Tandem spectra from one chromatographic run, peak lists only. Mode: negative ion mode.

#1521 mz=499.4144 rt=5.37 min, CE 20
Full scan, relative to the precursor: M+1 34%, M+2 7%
pico m/z 367.000, int. 79
pico m/z 360.936, int. 32
pico m/z 346.769, int. 38
pico m/z 146.036, int. 33
pico m/z 145.028, int. 999
pico m/z 135.038, int. 35
pico m/z 119.043, int. 90
pico m/z 118.042, int. 137
pico m/z 117.035, int. 232
pico m/z 105.977, int. 106

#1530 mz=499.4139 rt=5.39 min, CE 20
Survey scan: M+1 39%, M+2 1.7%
pico m/z 499.409, int. 999
pico m/z 459.469, int. 31
pico m/z 457.437, int. 12
pico m/z 457.037, int. 11
pico m/z 163.038, int. 28
pico m/z 162.799, int. 62
pico m/z 162.031, int. 44
pico m/z 145.030, int. 309
pico m/z 120.051, int. 25
pico m/z 119.053, int. 90
pico m/z 118.044, int. 250
pico m/z 117.034, int. 29

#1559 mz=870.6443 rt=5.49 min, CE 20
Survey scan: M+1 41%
pico m/z 870.634, int. 411
pico m/z 829.688, int. 76
pico m/z 826.702, int. 68
pico m/z 784.686, int. 117
pico m/z 784.625, int. 256
pico m/z 784.586, int. 136
pico m/z 783.586, int. 958
pico m/z 524.370, int. 80
pico m/z 522.375, int. 176
pico m/z 521.371, int. 64
pico m/z 504.341, int. 125
pico m/z 503.356, int. 583
pico m/z 416.231, int. 106
pico m/z 415.232, int. 212
pico m/z 368.361, int. 261
pico m/z 367.358, int. 999
pico m/z 367.323, int. 93
pico m/z 279.233, int. 298
pico m/z 278.223, int. 61
pico m/z 178.835, int. 199
pico m/z 152.999, int. 64
pico m/z 152.989, int. 119

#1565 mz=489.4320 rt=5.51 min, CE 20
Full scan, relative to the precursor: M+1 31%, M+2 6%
pico m/z 489.435, int. 373
pico m/z 448.431, int. 97
pico m/z 448.219, int. 13
pico m/z 447.427, int. 312
pico m/z 446.446, int. 466
pico m/z 445.439, int. 999
pico m/z 405.402, int. 16

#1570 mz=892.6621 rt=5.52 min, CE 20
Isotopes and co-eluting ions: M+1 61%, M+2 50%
pico m/z 892.656, int. 633
pico m/z 858.705, int. 96
pico m/z 857.686, int. 602
pico m/z 856.688, int. 999
pico m/z 842.303, int. 74
pico m/z 676.626, int. 15
pico m/z 627.596, int. 15
pico m/z 602.442, int. 31
pico m/z 454.405, int. 15
pico m/z 453.408, int. 105
pico m/z 452.413, int. 404
pico m/z 448.185, int. 42
pico m/z 434.410, int. 16
pico m/z 397.360, int. 19
pico m/z 351.368, int. 14
pico m/z 198.994, int. 20
pico m/z 188.778, int. 18
pico m/z 179.053, int. 147
pico m/z 161.047, int. 22
pico m/z 143.040, int. 49
pico m/z 101.031, int. 30
pico m/z 101.024, int. 39

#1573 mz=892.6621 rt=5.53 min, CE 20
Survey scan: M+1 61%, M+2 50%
pico m/z 892.653, int. 382
pico m/z 858.694, int. 162
pico m/z 857.691, int. 362
pico m/z 856.994, int. 126
pico m/z 856.871, int. 66
pico m/z 856.687, int. 999
pico m/z 695.637, int. 33
pico m/z 694.646, int. 25
pico m/z 658.616, int. 25
pico m/z 602.458, int. 25
pico m/z 454.431, int. 21
pico m/z 453.417, int. 138
pico m/z 452.409, int. 339
pico m/z 397.373, int. 37
pico m/z 351.347, int. 25
pico m/z 179.048, int. 90
pico m/z 152.996, int. 28
pico m/z 143.034, int. 90
pico m/z 119.040, int. 65
pico m/z 113.027, int. 46
pico m/z 101.029, int. 63
pico m/z 101.019, int. 22

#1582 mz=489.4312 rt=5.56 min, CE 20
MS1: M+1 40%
pico m/z 489.429, int. 247
pico m/z 449.448, int. 11
pico m/z 448.427, int. 121
pico m/z 447.429, int. 207
pico m/z 447.404, int. 105
pico m/z 446.446, int. 338
pico m/z 446.389, int. 12
pico m/z 445.440, int. 999
pico m/z 445.388, int. 26

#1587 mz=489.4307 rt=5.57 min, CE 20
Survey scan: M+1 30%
pico m/z 489.435, int. 395
pico m/z 449.461, int. 49
pico m/z 448.431, int. 62
pico m/z 447.426, int. 425
pico m/z 446.498, int. 10
pico m/z 446.443, int. 403
pico m/z 445.441, int. 999

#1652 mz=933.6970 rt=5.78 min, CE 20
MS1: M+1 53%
pico m/z 933.685, int. 999
pico m/z 931.627, int. 67
pico m/z 871.604, int. 54
pico m/z 812.627, int. 67
pico m/z 502.725, int. 62
pico m/z 467.434, int. 48
pico m/z 367.368, int. 102

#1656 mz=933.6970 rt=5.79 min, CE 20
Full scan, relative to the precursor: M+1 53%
pico m/z 933.688, int. 999
pico m/z 870.678, int. 74
pico m/z 824.612, int. 74
pico m/z 812.573, int. 81
pico m/z 277.217, int. 89

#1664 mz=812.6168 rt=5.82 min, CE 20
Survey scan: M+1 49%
pico m/z 812.613, int. 398
pico m/z 552.410, int. 10
pico m/z 551.398, int. 13
pico m/z 532.382, int. 23
pico m/z 355.343, int. 60
pico m/z 354.345, int. 76
pico m/z 353.350, int. 275
pico m/z 353.329, int. 63
pico m/z 350.305, int. 15
pico m/z 324.817, int. 14
pico m/z 281.234, int. 30
pico m/z 280.233, int. 208
pico m/z 279.230, int. 999
pico m/z 279.181, int. 11
pico m/z 277.213, int. 26
pico m/z 201.859, int. 16
pico m/z 140.016, int. 11

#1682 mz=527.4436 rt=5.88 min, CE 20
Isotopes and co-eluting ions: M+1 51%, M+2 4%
pico m/z 527.445, int. 999
pico m/z 260.133, int. 5
pico m/z 238.244, int. 24
pico m/z 184.883, int. 7
pico m/z 163.048, int. 66
pico m/z 163.038, int. 36
pico m/z 162.033, int. 72
pico m/z 146.034, int. 12
pico m/z 145.029, int. 225
pico m/z 119.054, int. 51
pico m/z 119.047, int. 36
pico m/z 118.039, int. 79
pico m/z 117.033, int. 42

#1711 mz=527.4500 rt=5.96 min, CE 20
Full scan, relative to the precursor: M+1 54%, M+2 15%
pico m/z 527.447, int. 999
pico m/z 275.147, int. 21
pico m/z 165.056, int. 8
pico m/z 163.043, int. 20
pico m/z 162.027, int. 12
pico m/z 146.030, int. 62
pico m/z 145.031, int. 230
pico m/z 120.051, int. 9
pico m/z 119.050, int. 41
pico m/z 119.040, int. 9
pico m/z 118.040, int. 64
pico m/z 117.035, int. 11

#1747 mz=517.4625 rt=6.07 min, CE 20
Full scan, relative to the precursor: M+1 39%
pico m/z 517.462, int. 440
pico m/z 476.463, int. 73
pico m/z 476.440, int. 26
pico m/z 475.458, int. 275
pico m/z 474.543, int. 11
pico m/z 474.473, int. 472
pico m/z 473.473, int. 999

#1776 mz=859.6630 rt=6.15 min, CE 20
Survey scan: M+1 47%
pico m/z 859.655, int. 541
pico m/z 760.502, int. 999
pico m/z 572.151, int. 420
pico m/z 367.896, int. 78
pico m/z 341.341, int. 190
pico m/z 188.863, int. 74

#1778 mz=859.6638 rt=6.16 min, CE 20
pico m/z 859.656, int. 999
pico m/z 826.635, int. 65
pico m/z 790.336, int. 79
pico m/z 772.459, int. 72
pico m/z 530.186, int. 72
pico m/z 492.321, int. 733
pico m/z 281.247, int. 72
pico m/z 176.936, int. 123

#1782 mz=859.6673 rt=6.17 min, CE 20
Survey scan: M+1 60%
pico m/z 859.677, int. 999
pico m/z 367.376, int. 338
pico m/z 349.299, int. 132
pico m/z 160.976, int. 220
pico m/z 136.889, int. 176
pico m/z 107.048, int. 132

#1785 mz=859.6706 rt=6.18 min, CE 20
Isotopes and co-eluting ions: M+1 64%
pico m/z 859.669, int. 999
pico m/z 373.292, int. 675

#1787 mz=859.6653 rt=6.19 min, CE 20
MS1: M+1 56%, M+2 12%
pico m/z 859.674, int. 999
pico m/z 255.228, int. 90

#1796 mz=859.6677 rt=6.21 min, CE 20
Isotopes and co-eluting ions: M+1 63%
pico m/z 859.677, int. 999
pico m/z 849.643, int. 266
pico m/z 827.612, int. 109
pico m/z 790.653, int. 157
pico m/z 695.223, int. 120
pico m/z 339.319, int. 241
pico m/z 255.229, int. 87

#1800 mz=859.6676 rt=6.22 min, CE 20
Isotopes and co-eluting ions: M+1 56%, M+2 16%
pico m/z 859.674, int. 999
pico m/z 859.518, int. 624

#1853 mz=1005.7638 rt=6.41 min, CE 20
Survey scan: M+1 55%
pico m/z 1005.769, int. 999
pico m/z 940.634, int. 8
pico m/z 920.671, int. 8
pico m/z 769.538, int. 9
pico m/z 767.558, int. 15
pico m/z 767.532, int. 46
pico m/z 751.502, int. 8
pico m/z 750.619, int. 8
pico m/z 750.527, int. 68
pico m/z 749.531, int. 50
pico m/z 710.180, int. 8
pico m/z 700.197, int. 23
pico m/z 488.292, int. 12
pico m/z 487.286, int. 28
pico m/z 279.234, int. 84
pico m/z 272.054, int. 9
pico m/z 256.234, int. 78
pico m/z 255.228, int. 337
pico m/z 231.060, int. 9
pico m/z 194.935, int. 11
pico m/z 157.014, int. 8
pico m/z 113.024, int. 9

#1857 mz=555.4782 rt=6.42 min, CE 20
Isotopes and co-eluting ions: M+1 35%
pico m/z 524.656, int. 150
pico m/z 475.540, int. 113
pico m/z 358.224, int. 89
pico m/z 327.953, int. 94
pico m/z 318.656, int. 211
pico m/z 274.029, int. 103
pico m/z 230.275, int. 155
pico m/z 147.055, int. 225
pico m/z 147.043, int. 108
pico m/z 145.034, int. 547
pico m/z 145.024, int. 815
pico m/z 119.048, int. 103
pico m/z 118.043, int. 999
pico m/z 115.110, int. 103

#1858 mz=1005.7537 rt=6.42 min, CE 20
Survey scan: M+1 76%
pico m/z 1005.764, int. 999
pico m/z 987.739, int. 6
pico m/z 833.323, int. 9
pico m/z 793.771, int. 14
pico m/z 750.523, int. 58
pico m/z 749.928, int. 6
pico m/z 749.509, int. 61
pico m/z 748.332, int. 9
pico m/z 743.512, int. 6
pico m/z 520.236, int. 8
pico m/z 519.245, int. 7
pico m/z 284.269, int. 7
pico m/z 283.261, int. 8
pico m/z 279.223, int. 174
pico m/z 279.199, int. 27
pico m/z 256.236, int. 29
pico m/z 255.231, int. 381
pico m/z 239.239, int. 5
pico m/z 224.908, int. 19
pico m/z 187.062, int. 8
pico m/z 130.020, int. 6
pico m/z 117.016, int. 8

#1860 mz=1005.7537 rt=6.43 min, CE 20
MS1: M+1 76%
pico m/z 1005.759, int. 999
pico m/z 767.518, int. 17
pico m/z 751.535, int. 13
pico m/z 750.528, int. 26
pico m/z 749.529, int. 76
pico m/z 744.545, int. 21
pico m/z 743.545, int. 34
pico m/z 619.963, int. 9
pico m/z 564.411, int. 12
pico m/z 539.823, int. 13
pico m/z 500.888, int. 13
pico m/z 419.019, int. 9
pico m/z 281.258, int. 18
pico m/z 279.240, int. 31
pico m/z 279.227, int. 91
pico m/z 256.260, int. 13
pico m/z 256.240, int. 38
pico m/z 256.219, int. 10
pico m/z 255.228, int. 501
pico m/z 231.035, int. 10
pico m/z 138.998, int. 13
pico m/z 115.004, int. 9

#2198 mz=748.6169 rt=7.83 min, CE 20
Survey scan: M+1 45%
pico m/z 748.622, int. 999
pico m/z 697.462, int. 18
pico m/z 655.567, int. 17
pico m/z 614.509, int. 19
pico m/z 557.433, int. 12
pico m/z 543.426, int. 14
pico m/z 477.359, int. 109
pico m/z 407.307, int. 21
pico m/z 339.238, int. 87
pico m/z 272.188, int. 21
pico m/z 272.174, int. 31
pico m/z 271.161, int. 48
pico m/z 256.150, int. 42
pico m/z 255.237, int. 18
pico m/z 204.112, int. 31
pico m/z 203.104, int. 22
pico m/z 189.094, int. 61
pico m/z 189.080, int. 11
pico m/z 188.084, int. 45
pico m/z 151.081, int. 16
pico m/z 150.072, int. 13
pico m/z 149.062, int. 159

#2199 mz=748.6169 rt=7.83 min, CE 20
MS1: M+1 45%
pico m/z 748.618, int. 999
pico m/z 726.156, int. 13
pico m/z 545.431, int. 43
pico m/z 544.404, int. 13
pico m/z 475.351, int. 27
pico m/z 461.509, int. 9
pico m/z 460.314, int. 39
pico m/z 458.798, int. 12
pico m/z 442.019, int. 22
pico m/z 415.006, int. 17
pico m/z 407.299, int. 39
pico m/z 324.211, int. 14
pico m/z 257.145, int. 9
pico m/z 256.144, int. 28
pico m/z 254.152, int. 15
pico m/z 241.135, int. 23
pico m/z 189.087, int. 8
pico m/z 188.085, int. 78
pico m/z 186.008, int. 14
pico m/z 159.119, int. 24
pico m/z 149.060, int. 124
pico m/z 136.053, int. 16

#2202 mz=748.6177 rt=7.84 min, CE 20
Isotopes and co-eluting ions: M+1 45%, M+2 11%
pico m/z 748.608, int. 999
pico m/z 611.485, int. 20
pico m/z 408.294, int. 9
pico m/z 407.305, int. 10
pico m/z 393.273, int. 35
pico m/z 341.225, int. 33
pico m/z 340.232, int. 17
pico m/z 339.229, int. 54
pico m/z 272.177, int. 22
pico m/z 271.174, int. 29
pico m/z 255.230, int. 17
pico m/z 241.122, int. 17
pico m/z 219.135, int. 11
pico m/z 216.111, int. 10
pico m/z 202.095, int. 17
pico m/z 189.089, int. 12
pico m/z 188.094, int. 21
pico m/z 188.082, int. 40
pico m/z 150.063, int. 21
pico m/z 149.155, int. 15
pico m/z 149.059, int. 162
pico m/z 135.043, int. 11

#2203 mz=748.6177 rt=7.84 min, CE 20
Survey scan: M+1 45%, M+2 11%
pico m/z 748.615, int. 999
pico m/z 681.530, int. 15
pico m/z 611.409, int. 10
pico m/z 436.993, int. 12
pico m/z 407.290, int. 29
pico m/z 378.403, int. 9
pico m/z 373.924, int. 15
pico m/z 339.225, int. 9
pico m/z 298.194, int. 14
pico m/z 271.168, int. 12
pico m/z 257.149, int. 16
pico m/z 203.100, int. 18
pico m/z 202.105, int. 25
pico m/z 202.096, int. 15
pico m/z 197.814, int. 10
pico m/z 191.108, int. 9
pico m/z 188.083, int. 129
pico m/z 176.839, int. 17
pico m/z 162.076, int. 12
pico m/z 162.067, int. 18
pico m/z 150.070, int. 25
pico m/z 149.061, int. 63

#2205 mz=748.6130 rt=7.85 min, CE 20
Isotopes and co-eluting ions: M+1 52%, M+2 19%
pico m/z 748.619, int. 999
pico m/z 746.217, int. 14
pico m/z 735.809, int. 22
pico m/z 681.512, int. 28
pico m/z 577.383, int. 14
pico m/z 407.287, int. 62
pico m/z 392.428, int. 43
pico m/z 343.254, int. 17
pico m/z 339.229, int. 76
pico m/z 272.329, int. 24
pico m/z 272.269, int. 14
pico m/z 272.183, int. 17
pico m/z 271.188, int. 18
pico m/z 271.174, int. 18
pico m/z 256.146, int. 41
pico m/z 203.107, int. 31
pico m/z 202.105, int. 37
pico m/z 190.088, int. 15
pico m/z 189.085, int. 14
pico m/z 188.087, int. 17
pico m/z 188.071, int. 30
pico m/z 149.063, int. 29

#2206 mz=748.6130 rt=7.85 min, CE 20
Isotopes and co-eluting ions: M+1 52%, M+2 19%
pico m/z 748.613, int. 999
pico m/z 717.110, int. 11
pico m/z 612.496, int. 13
pico m/z 611.500, int. 26
pico m/z 529.403, int. 10
pico m/z 488.365, int. 19
pico m/z 472.563, int. 23
pico m/z 460.321, int. 25
pico m/z 408.304, int. 9
pico m/z 340.237, int. 11
pico m/z 339.230, int. 37
pico m/z 338.226, int. 31
pico m/z 324.221, int. 12
pico m/z 279.245, int. 9
pico m/z 271.166, int. 30
pico m/z 257.147, int. 10
pico m/z 256.145, int. 12
pico m/z 203.112, int. 32
pico m/z 188.081, int. 85
pico m/z 188.069, int. 26
pico m/z 180.835, int. 12
pico m/z 149.060, int. 12

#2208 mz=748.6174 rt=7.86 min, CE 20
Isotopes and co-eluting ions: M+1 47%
pico m/z 748.620, int. 999
pico m/z 612.505, int. 14
pico m/z 606.719, int. 20
pico m/z 545.141, int. 14
pico m/z 544.430, int. 9
pico m/z 476.376, int. 19
pico m/z 460.345, int. 14
pico m/z 408.313, int. 12
pico m/z 407.292, int. 11
pico m/z 324.203, int. 11
pico m/z 272.188, int. 12
pico m/z 272.172, int. 11
pico m/z 271.167, int. 23
pico m/z 257.155, int. 27
pico m/z 256.140, int. 50
pico m/z 204.101, int. 9
pico m/z 203.110, int. 14
pico m/z 202.112, int. 10
pico m/z 188.082, int. 49
pico m/z 163.069, int. 27
pico m/z 149.059, int. 67
pico m/z 123.041, int. 10

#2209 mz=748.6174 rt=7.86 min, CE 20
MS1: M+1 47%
pico m/z 748.611, int. 999
pico m/z 611.448, int. 10
pico m/z 564.948, int. 17
pico m/z 545.438, int. 28
pico m/z 475.353, int. 23
pico m/z 392.263, int. 29
pico m/z 352.242, int. 22
pico m/z 339.235, int. 41
pico m/z 324.204, int. 8
pico m/z 324.185, int. 9
pico m/z 281.197, int. 12
pico m/z 271.181, int. 17
pico m/z 256.139, int. 12
pico m/z 255.237, int. 11
pico m/z 245.150, int. 14
pico m/z 216.109, int. 15
pico m/z 205.106, int. 11
pico m/z 189.102, int. 25
pico m/z 189.084, int. 17
pico m/z 188.086, int. 111
pico m/z 150.060, int. 9
pico m/z 149.058, int. 153

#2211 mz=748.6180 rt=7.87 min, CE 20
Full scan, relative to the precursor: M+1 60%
pico m/z 748.611, int. 999
pico m/z 610.477, int. 13
pico m/z 528.415, int. 15
pico m/z 493.946, int. 11
pico m/z 477.360, int. 9
pico m/z 475.392, int. 7
pico m/z 462.368, int. 15
pico m/z 408.307, int. 12
pico m/z 340.953, int. 7
pico m/z 340.222, int. 7
pico m/z 339.232, int. 7
pico m/z 272.186, int. 20
pico m/z 271.170, int. 17
pico m/z 256.150, int. 61
pico m/z 217.120, int. 40
pico m/z 203.106, int. 34
pico m/z 202.099, int. 52
pico m/z 188.079, int. 70
pico m/z 174.080, int. 7
pico m/z 150.061, int. 15
pico m/z 149.063, int. 91
pico m/z 146.981, int. 7

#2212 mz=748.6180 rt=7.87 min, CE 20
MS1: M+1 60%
pico m/z 748.618, int. 999
pico m/z 732.583, int. 8
pico m/z 532.448, int. 12
pico m/z 476.353, int. 21
pico m/z 475.355, int. 39
pico m/z 407.281, int. 10
pico m/z 325.195, int. 82
pico m/z 284.179, int. 10
pico m/z 272.169, int. 10
pico m/z 271.171, int. 31
pico m/z 271.154, int. 10
pico m/z 256.149, int. 23
pico m/z 256.137, int. 34
pico m/z 202.107, int. 11
pico m/z 189.086, int. 45
pico m/z 188.078, int. 32
pico m/z 185.938, int. 6
pico m/z 173.060, int. 9
pico m/z 152.072, int. 7
pico m/z 150.062, int. 10
pico m/z 149.057, int. 65
pico m/z 134.893, int. 8

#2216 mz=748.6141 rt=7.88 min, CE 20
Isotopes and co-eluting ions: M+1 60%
pico m/z 748.611, int. 999
pico m/z 724.399, int. 30
pico m/z 723.730, int. 14
pico m/z 620.018, int. 12
pico m/z 543.436, int. 14
pico m/z 506.692, int. 25
pico m/z 475.351, int. 12
pico m/z 408.293, int. 14
pico m/z 385.459, int. 12
pico m/z 339.233, int. 23
pico m/z 338.224, int. 17
pico m/z 324.221, int. 14
pico m/z 271.170, int. 82
pico m/z 271.147, int. 21
pico m/z 256.156, int. 27
pico m/z 203.106, int. 59
pico m/z 202.112, int. 14
pico m/z 202.099, int. 12
pico m/z 188.083, int. 38
pico m/z 161.063, int. 21
pico m/z 149.058, int. 176
pico m/z 136.053, int. 26

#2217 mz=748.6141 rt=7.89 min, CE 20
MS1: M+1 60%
pico m/z 748.619, int. 999
pico m/z 733.595, int. 10
pico m/z 561.367, int. 19
pico m/z 543.433, int. 11
pico m/z 408.304, int. 21
pico m/z 407.297, int. 11
pico m/z 400.257, int. 11
pico m/z 284.168, int. 13
pico m/z 272.161, int. 11
pico m/z 271.167, int. 16
pico m/z 257.165, int. 48
pico m/z 256.161, int. 33
pico m/z 256.144, int. 94
pico m/z 255.152, int. 12
pico m/z 204.101, int. 63
pico m/z 202.099, int. 18
pico m/z 189.098, int. 13
pico m/z 189.084, int. 29
pico m/z 188.085, int. 41
pico m/z 149.058, int. 238
pico m/z 137.058, int. 15
pico m/z 136.052, int. 20

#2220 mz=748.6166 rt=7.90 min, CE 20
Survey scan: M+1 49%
pico m/z 748.617, int. 999
pico m/z 735.645, int. 15
pico m/z 549.892, int. 21
pico m/z 475.396, int. 18
pico m/z 475.355, int. 45
pico m/z 434.325, int. 13
pico m/z 415.694, int. 19
pico m/z 408.304, int. 14
pico m/z 356.261, int. 25
pico m/z 340.195, int. 19
pico m/z 339.235, int. 21
pico m/z 325.228, int. 13
pico m/z 304.926, int. 12
pico m/z 282.157, int. 21
pico m/z 271.161, int. 25
pico m/z 271.149, int. 15
pico m/z 256.145, int. 35
pico m/z 203.124, int. 40
pico m/z 202.110, int. 14
pico m/z 190.087, int. 30
pico m/z 150.075, int. 20
pico m/z 149.059, int. 89

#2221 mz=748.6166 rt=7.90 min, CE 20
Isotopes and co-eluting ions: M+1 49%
pico m/z 748.614, int. 999
pico m/z 746.586, int. 10
pico m/z 503.090, int. 43
pico m/z 450.742, int. 10
pico m/z 407.291, int. 14
pico m/z 392.282, int. 10
pico m/z 341.239, int. 10
pico m/z 324.212, int. 46
pico m/z 273.179, int. 27
pico m/z 271.161, int. 53
pico m/z 267.256, int. 10
pico m/z 257.156, int. 16
pico m/z 256.159, int. 36
pico m/z 242.078, int. 17
pico m/z 241.111, int. 14
pico m/z 203.125, int. 8
pico m/z 202.093, int. 20
pico m/z 188.088, int. 97
pico m/z 188.075, int. 52
pico m/z 164.063, int. 11
pico m/z 149.062, int. 65
pico m/z 136.064, int. 30

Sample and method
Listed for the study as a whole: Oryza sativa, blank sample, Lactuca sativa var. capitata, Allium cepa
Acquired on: Waters Xevo G2 Q-Tof
Run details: tissue: pericarp; organism: Musa x paradisiaca
Project: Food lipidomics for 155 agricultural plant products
